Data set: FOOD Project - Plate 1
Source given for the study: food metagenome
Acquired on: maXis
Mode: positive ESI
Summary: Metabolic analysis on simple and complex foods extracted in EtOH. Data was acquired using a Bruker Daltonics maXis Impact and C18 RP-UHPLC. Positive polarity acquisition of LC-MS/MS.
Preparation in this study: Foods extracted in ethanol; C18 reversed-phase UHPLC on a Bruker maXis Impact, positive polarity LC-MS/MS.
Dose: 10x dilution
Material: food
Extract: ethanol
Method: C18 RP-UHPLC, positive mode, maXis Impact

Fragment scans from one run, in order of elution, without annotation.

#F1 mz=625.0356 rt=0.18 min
large [above 10% of base peak]: 622.0294,623.0322,540.0062 | small [below 10%]: 477.9892,558.0170

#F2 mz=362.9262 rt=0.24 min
large [above 10% of base peak]: 203.0526,185.0421 | small [below 10%]: 204.0562

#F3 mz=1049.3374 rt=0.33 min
large [above 10% of base peak]: 365.1055,362.0977,366.1095 | small [below 10%]: 533.1561,367.1108

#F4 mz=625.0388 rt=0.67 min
large [above 10% of base peak]: 622.0292,623.0318,540.0060 | small [below 10%]: 477.9886,558.0162

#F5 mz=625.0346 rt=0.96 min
large [above 10% of base peak]: 622.0292,623.0319,540.0057 | small [below 10%]: 477.9889,558.0165

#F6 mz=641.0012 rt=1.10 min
large [above 10% of base peak]: 602.0154,603.0333

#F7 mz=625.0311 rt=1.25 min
large [above 10% of base peak]: 622.0292,623.0320,540.0057 | small [below 10%]: 477.9893,558.0164

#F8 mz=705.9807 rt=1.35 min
large [above 10% of base peak]: 644.0104,705.9828,602.0222,645.0124 | small [below 10%]: 685.9752,603.0278,622.0300

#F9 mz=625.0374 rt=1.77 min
large [above 10% of base peak]: 622.0290,623.0317,540.0059 | small [below 10%]: 477.9887,558.0159

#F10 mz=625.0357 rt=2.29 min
large [above 10% of base peak]: 622.0292,623.0319,540.0058 | small [below 10%]: 477.9897,558.0163

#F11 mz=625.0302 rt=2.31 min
large [above 10% of base peak]: 622.0291,623.0313,540.0062 | small [below 10%]: 477.9890,558.0159

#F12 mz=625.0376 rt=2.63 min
large [above 10% of base peak]: 622.0289,623.0317,540.0060 | small [below 10%]: 477.9896,558.0172

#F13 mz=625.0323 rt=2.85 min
large [above 10% of base peak]: 622.0291,623.0322,540.0054 | small [below 10%]: 477.9894,558.0166

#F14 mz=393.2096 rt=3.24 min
large [above 10% of base peak]: 393.2092 | small [below 10%]: 149.0223

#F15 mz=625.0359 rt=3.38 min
large [above 10% of base peak]: 622.0289,623.0317,540.0056 | small [below 10%]: 477.9893,558.0167

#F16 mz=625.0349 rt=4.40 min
large [above 10% of base peak]: 622.0296,623.0322,540.0059 | small [below 10%]: 477.9895,558.0165

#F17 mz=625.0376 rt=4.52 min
large [above 10% of base peak]: 622.0292,623.0317,540.0062 | small [below 10%]: 477.9890,558.0171

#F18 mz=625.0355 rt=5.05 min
large [above 10% of base peak]: 622.0292,623.0319,540.0060 | small [below 10%]: 477.9901,558.0168

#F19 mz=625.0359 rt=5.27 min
large [above 10% of base peak]: 622.0296,623.0323,540.0063 | small [below 10%]: 477.9894,558.0164

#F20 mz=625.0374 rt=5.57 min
large [above 10% of base peak]: 622.0292,623.0322,540.0058 | small [below 10%]: 477.9892,558.0182

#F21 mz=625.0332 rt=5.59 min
large [above 10% of base peak]: 622.0296,623.0326,540.0056 | small [below 10%]: 477.9895,558.0157

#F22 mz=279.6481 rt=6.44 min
large [above 10% of base peak]: 184.0734,124.9992,240.0994,104.1068,198.9693,86.0970,172.9520,216.9771,190.9636,162.9455,112.9906,136.9311,180.9560,154.9422 | small [below 10%]: 131.0014,181.0283,149.0130,98.9825,139.0323,110.9744,185.0759,257.1077

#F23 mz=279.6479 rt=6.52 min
large [above 10% of base peak]: 184.0732,104.1063,125.0002,112.9909,216.9783,131.0015,198.9678,180.9567,136.9311,154.9416,149.0121,228.9789,190.9625,172.9519,86.0956,162.9476,139.0314 | small [below 10%]: 210.9696,118.9192,192.9582,258.0412,240.1004

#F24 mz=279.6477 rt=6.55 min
large [above 10% of base peak]: 184.0734,104.1068,124.9984,198.9690,216.9787,149.0118,112.9905,154.9412,86.0968,172.9521,180.9572,131.0025,228.9784,136.9305,162.9477,190.9630,118.9201 | small [below 10%]: 139.0322,163.0161,210.9689,258.0417,192.9585

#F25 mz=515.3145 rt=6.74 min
large [above 10% of base peak]: 459.2493,104.1069,313.2739,146.9821,460.2521,86.0971,478.3258 | small [below 10%]: 184.0734,216.9805,485.7758,479.3321,105.1101

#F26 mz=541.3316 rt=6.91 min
large [above 10% of base peak]: 539.3196,485.2633,104.1063 | small [below 10%]: 541.3284,146.9810,486.2696

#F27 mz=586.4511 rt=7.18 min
large [above 10% of base peak]: 133.0859,558.0175,89.0590,177.1121,569.4321,475.9958,586.4482,199.2063,155.1783,559.0257,287.2595,221.1401,415.2551

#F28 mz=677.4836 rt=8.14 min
large [above 10% of base peak]: 677.4797,677.4174

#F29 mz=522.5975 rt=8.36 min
large [above 10% of base peak]: 522.5992 | small [below 10%]: 184.0753,270.3126

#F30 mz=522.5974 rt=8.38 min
large [above 10% of base peak]: 522.5988 | small [below 10%]: 522.5010

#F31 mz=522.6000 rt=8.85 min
large [above 10% of base peak]: 522.5985 | small [below 10%]: 184.0742,382.3390,381.3338

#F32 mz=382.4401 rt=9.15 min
large [above 10% of base peak]: 382.4414 | small [below 10%]: 382.3341

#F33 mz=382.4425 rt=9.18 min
large [above 10% of base peak]: 382.4412

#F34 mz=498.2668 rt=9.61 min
large [above 10% of base peak]: 495.5709,189.0066,496.5726 | small [below 10%]: 494.5651,176.9838,181.0472,225.0380,335.2586,337.1649,223.0936,157.0169,263.2420

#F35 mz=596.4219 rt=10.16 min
large [above 10% of base peak]: 596.4210,596.9219,596.3713 | small [below 10%]: 595.7352,595.4078,596.0628

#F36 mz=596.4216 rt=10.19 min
large [above 10% of base peak]: 596.4207,596.9203 | small [below 10%]: 595.4023,595.9122

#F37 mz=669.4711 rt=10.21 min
large [above 10% of base peak]: 669.4684 | small [below 10%]: 141.1607,133.0825

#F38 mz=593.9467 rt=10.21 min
large [above 10% of base peak]: 310.3158

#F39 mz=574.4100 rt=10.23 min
large [above 10% of base peak]: 574.4088,572.0297

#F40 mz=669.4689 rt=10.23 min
large [above 10% of base peak]: 669.4706 | small [below 10%]: 668.4551,669.3796

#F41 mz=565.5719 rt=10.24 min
large [above 10% of base peak]: 310.3110,282.2785,299.3069,283.2837,327.3368,311.3117,309.3262,281.2969 | small [below 10%]: 300.3109,328.3406,312.3171

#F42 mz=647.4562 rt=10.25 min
large [above 10% of base peak]: 647.4552 | small [below 10%]: 587.5547,644.7634

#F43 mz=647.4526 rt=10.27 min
large [above 10% of base peak]: 647.4556 | small [below 10%]: 133.0852,85.1023,359.2070

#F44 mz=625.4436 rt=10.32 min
large [above 10% of base peak]: 622.0287,623.0326,540.0062 | small [below 10%]: 477.9897,558.0170

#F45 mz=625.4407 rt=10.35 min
large [above 10% of base peak]: 622.0296,623.0325,540.0063 | small [below 10%]: 558.0175,477.9899

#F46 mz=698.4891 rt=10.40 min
large [above 10% of base peak]: 698.4908 | small [below 10%]: 141.1652

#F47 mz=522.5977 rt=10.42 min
large [above 10% of base peak]: 522.5975 | small [below 10%]: 381.3264

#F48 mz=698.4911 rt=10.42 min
large [above 10% of base peak]: 698.4892,698.9888

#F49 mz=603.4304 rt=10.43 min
large [above 10% of base peak]: 603.4271 | small [below 10%]: 600.0684,600.4085,141.1625,138.9072,601.5360

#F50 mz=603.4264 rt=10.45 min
large [above 10% of base peak]: 603.4274 | small [below 10%]: 600.0662,600.3987,141.1624,601.5301,601.4673,600.7294

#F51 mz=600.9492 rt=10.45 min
large [above 10% of base peak]: 117.0925,558.0088

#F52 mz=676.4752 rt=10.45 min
large [above 10% of base peak]: 676.4764 | small [below 10%]: 675.4802,675.9641,676.5713

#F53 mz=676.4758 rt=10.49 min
large [above 10% of base peak]: 676.4748 | small [below 10%]: 675.4702,676.3732,675.9625

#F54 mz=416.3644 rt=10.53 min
large [above 10% of base peak]: 151.0749,416.3639,150.0665,191.1066,152.0809 | small [below 10%]: 82.9455,135.0801

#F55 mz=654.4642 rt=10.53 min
large [above 10% of base peak]: 654.4631,654.9626 | small [below 10%]: 653.4506

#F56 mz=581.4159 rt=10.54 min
large [above 10% of base peak]: 581.4156 | small [below 10%]: 558.0190

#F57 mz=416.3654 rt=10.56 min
large [above 10% of base peak]: 151.0753,150.0686,416.3646,152.0816,191.1057 | small [below 10%]: 177.0918,80.9490

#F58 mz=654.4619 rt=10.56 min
large [above 10% of base peak]: 654.4626 | small [below 10%]: 489.2994,85.1021

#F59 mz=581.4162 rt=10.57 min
large [above 10% of base peak]: 581.4155 | small [below 10%]: 558.0052

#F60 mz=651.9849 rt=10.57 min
large [above 10% of base peak]: 648.7682,649.4431,365.1019,649.1005,133.0860

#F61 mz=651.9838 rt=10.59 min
large [above 10% of base peak]: 648.7710,649.4344,365.1112,649.1073,228.1712,257.1913

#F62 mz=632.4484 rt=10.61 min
large [above 10% of base peak]: 632.4512 | small [below 10%]: 632.8902,632.3800,631.9330

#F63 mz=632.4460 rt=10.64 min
large [above 10% of base peak]: 632.4514 | small [below 10%]: 141.1693
